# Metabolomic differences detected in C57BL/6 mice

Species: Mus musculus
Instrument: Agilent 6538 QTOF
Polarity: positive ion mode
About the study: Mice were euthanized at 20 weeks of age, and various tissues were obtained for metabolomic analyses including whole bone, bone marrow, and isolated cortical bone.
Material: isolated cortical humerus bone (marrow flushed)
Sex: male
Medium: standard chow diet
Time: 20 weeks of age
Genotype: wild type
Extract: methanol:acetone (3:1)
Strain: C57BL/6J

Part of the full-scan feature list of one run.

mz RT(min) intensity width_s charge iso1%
794.542 3.75 1.6e3 11 - -
314.767 3.75 1.6e3 14 - -
726.548 3.75 1.5e3 18 - -
442.712 3.75 1.5e3 8 - -
952.427 3.75 1.4e3 7 - -
1213.692 3.75 1.4e3 5 - -
910.446 3.75 1.2e3 7 - -
243.177 3.77 3.5e3 15 - -
603.335 3.77 1.9e3 12 - -
768.535 3.77 1.7e3 7 - -
826.491 3.77 1.6e3 11 - -
245.176 3.77 1.6e3 7 - -
650.621 3.77 1.6e3 8 - -
406.761 3.77 1.5e3 11 - -
692.598 3.77 1.5e3 12 - -
954.427 3.77 1.3e3 16 - -
620.662 3.77 1.2e3 10 - -
844.549 3.80 1.8e3 15 - -
760.582 3.80 1.4e3 12 - -
920.480 3.80 1.4e3 10 - -
1153.692 3.80 1.3e3 11 - -
1165.687 3.80 1.2e3 11 - -
862.523 3.80 1.2e3 15 - -
676.628 3.80 1.2e3 16 - -
604.318 3.82 6.6e3 8 2 55
184.089 3.82 4.8e3 18 - -
254.810 3.82 4.7e3 22 - -
594.340 3.82 4.7e3 12 - -
1169.666 3.82 4.2e3 14 1 64
178.140 3.82 3.3e3 27 - -
267.073 3.82 2.9e3 23 - -
602.328 3.82 2.9e3 7 - -
492.727 3.82 2.5e3 11 - -
450.739 3.82 2.4e3 23 - -
802.571 3.82 1.8e3 11 - -
390.789 3.82 1.3e3 14 - -
524.672 3.82 1.2e3 12 - -
238.836 3.84 4.3e3 29 - -
240.834 3.84 3.7e3 29 - -
202.175 3.84 2.5e3 30 - -
828.572 3.84 1.9e3 11 - -
672.915 3.84 1.9e3 12 - -
788.592 3.84 1.7e3 8 - -
280.824 3.84 1.6e3 11 - -
618.671 3.84 1.5e3 16 - -
846.544 3.84 1.5e3 14 - -
630.692 3.84 1.5e3 11 - -
820.543 3.84 1.5e3 7 - -
930.504 3.84 1.4e3 8 - -
718.602 3.84 1.3e3 8 - -
682.567 3.84 1.2e3 11 - -
104.954 3.87 3.7e3 10 - -
671.292 3.87 3.1e3 10 - -
432.766 3.87 2.6e3 10 - -
687.263 3.87 2.2e3 10 - -
602.695 3.87 2.0e3 15 - -
132.099 3.87 1.9e3 14 - -
775.366 3.87 1.7e3 8 - -
282.271 3.87 1.7e3 16 - -
854.575 3.87 1.6e3 14 - -
728.631 3.87 1.6e3 14 - -
1006.529 3.87 1.6e3 11 - -
686.652 3.87 1.5e3 14 - -
560.711 3.87 1.5e3 19 - -
912.535 3.87 1.5e3 12 - -
964.544 3.87 1.4e3 7 - -
660.648 3.87 1.4e3 15 - -
1098.431 3.87 1.3e3 8 - -
954.519 3.87 1.3e3 10 - -
1056.447 3.87 1.3e3 7 - -
880.585 3.87 1.2e3 11 - -
152.115 3.89 4.3e3 45 - -
697.292 3.89 3.8e3 10 - -
166.133 3.89 3.1e3 15 - -
318.660 3.89 2.5e3 10 - -
442.800 3.89 2.3e3 11 - -
416.797 3.89 2.0e3 18 - -
158.114 3.89 1.9e3 10 - -
870.553 3.89 1.8e3 10 - -
680.905 3.89 1.7e3 8 - -
466.716 3.89 1.7e3 16 - -
812.602 3.89 1.6e3 11 - -
738.663 3.89 1.6e3 12 - -
576.685 3.89 1.6e3 12 - -
712.657 3.89 1.5e3 11 - -
796.621 3.89 1.5e3 11 - -
364.781 3.89 1.5e3 19 - -
698.679 3.89 1.3e3 5 - -
410.854 3.89 1.3e3 12 - -
872.552 3.89 1.2e3 8 - -
681.323 3.91 5.4e3 10 - -
266.840 3.91 4.7e3 18 - -
229.149 3.91 3.7e3 26 - -
400.821 3.91 2.2e3 11 - -
770.619 3.91 2.1e3 11 - -
647.361 3.91 2.0e3 7 - -
376.808 3.91 1.9e3 15 - -
654.699 3.91 1.9e3 12 - -
714.655 3.91 1.8e3 10 - -
786.592 3.91 1.7e3 12 - -
636.409 3.91 1.6e3 8 - -
838.603 3.91 1.6e3 15 - -
544.735 3.91 1.5e3 14 - -
1158.477 3.91 1.4e3 10 - -
940.531 3.91 1.4e3 11 - -
622.752 3.91 1.2e3 5 - -
227.158 3.91 1.2e3 15 - -
528.758 3.91 1.2e3 8 - -
242.922 3.93 7.7e3 14 - -
250.862 3.93 4.9e3 16 - -
636.725 3.93 2.4e3 10 - -
444.793 3.93 2.1e3 14 - -
185.162 3.93 2.1e3 19 - -
418.794 3.93 2.0e3 16 - -
696.686 3.93 1.9e3 14 - -
460.770 3.93 1.9e3 11 - -
448.741 3.93 1.9e3 18 - -
628.694 3.93 1.8e3 10 - -
890.614 3.93 1.7e3 11 - -
974.572 3.93 1.7e3 11 - -
904.587 3.93 1.6e3 10 - -
980.517 3.93 1.5e3 10 - -
486.778 3.93 1.5e3 12 - -
500.757 3.93 1.5e3 11 - -
1032.538 3.93 1.4e3 7 - -
1048.509 3.93 1.3e3 5 - -
866.607 3.93 1.3e3 7 - -
1124.453 3.93 1.3e3 8 - -
990.547 3.93 1.2e3 10 - -
996.502 3.93 1.2e3 7 - -
558.712 3.93 1.2e3 11 - -
1072.430 3.93 1.2e3 11 - -
264.839 3.96 6.9e3 18 - -
272.178 3.96 6.6e3 11 - -
234.891 3.96 5.7e3 19 - -
226.948 3.96 5.5e3 10 - -
292.208 3.96 4.9e3 19 - -
258.896 3.96 4.1e3 15 - -
426.825 3.96 2.9e3 14 - -
131.959 3.96 2.4e3 14 - -
368.864 3.96 2.1e3 10 - -
720.692 3.96 1.8e3 10 - -
670.680 3.96 1.8e3 14 - -
958.602 3.96 1.8e3 10 - -
780.643 3.96 1.8e3 11 - -
468.800 3.96 1.8e3 10 - -
666.391 3.96 1.8e3 10 - -
494.814 3.96 1.7e3 8 - -
254.244 3.96 1.7e3 23 - -
722.691 3.96 1.6e3 12 - -
754.638 3.96 1.6e3 15 - -
342.862 3.96 1.6e3 5 - -
806.645 3.96 1.6e3 7 - -
586.716 3.96 1.6e3 12 - -
502.751 3.96 1.5e3 16 - -
924.566 3.96 1.5e3 12 - -
552.768 3.96 1.5e3 11 - -
694.686 3.96 1.5e3 8 - -
428.825 3.96 1.5e3 11 - -
568.745 3.96 1.4e3 11 - -
948.572 3.96 1.4e3 11 - -
263.200 3.96 1.3e3 7 - -
1024.501 3.96 1.3e3 15 - -
950.570 3.96 1.3e3 5 - -
1076.507 3.96 1.3e3 11 - -
850.633 3.96 1.2e3 7 - -
1090.495 3.96 1.1e3 5 - -
106.948 3.98 3.2e3 14 - -
452.824 3.98 2.6e3 10 - -
612.725 3.98 2.5e3 12 - -
669.302 3.98 2.5e3 10 - -
434.765 3.98 2.3e3 18 - -
124.920 3.98 2.2e3 22 - -
638.727 3.98 2.2e3 12 - -
374.813 3.98 2.1e3 12 - -
158.959 3.98 2.1e3 15 - -
190.908 3.98 2.0e3 12 - -
510.784 3.98 2.0e3 12 - -
240.235 3.98 1.9e3 5 - -
874.642 3.98 1.8e3 11 - -
436.856 3.98 1.8e3 8 - -
922.561 3.98 1.7e3 11 - -
217.097 3.98 1.7e3 11 - -
554.765 3.98 1.5e3 10 - -
848.632 3.98 1.4e3 8 - -
518.730 3.98 1.3e3 15 - -
816.682 3.98 1.2e3 7 - -
222.164 4.00 7.1e3 25 - -
314.187 4.00 4.7e3 10 - -
616.856 4.00 4.0e3 14 2 70
608.369 4.00 3.2e3 12 2 82
157.136 4.00 2.0e3 11 - -
244.148 4.00 1.7e3 7 - -
296.289 4.00 1.5e3 19 - -
858.661 4.00 1.2e3 8 - -
624.341 4.02 4.1e3 8 2 67
149.110 4.02 1.9e3 19 - -
243.915 4.05 3.3e3 8 - -
396.966 4.05 3.2e3 14 - -
1213.693 4.05 2.3e3 12 1 74
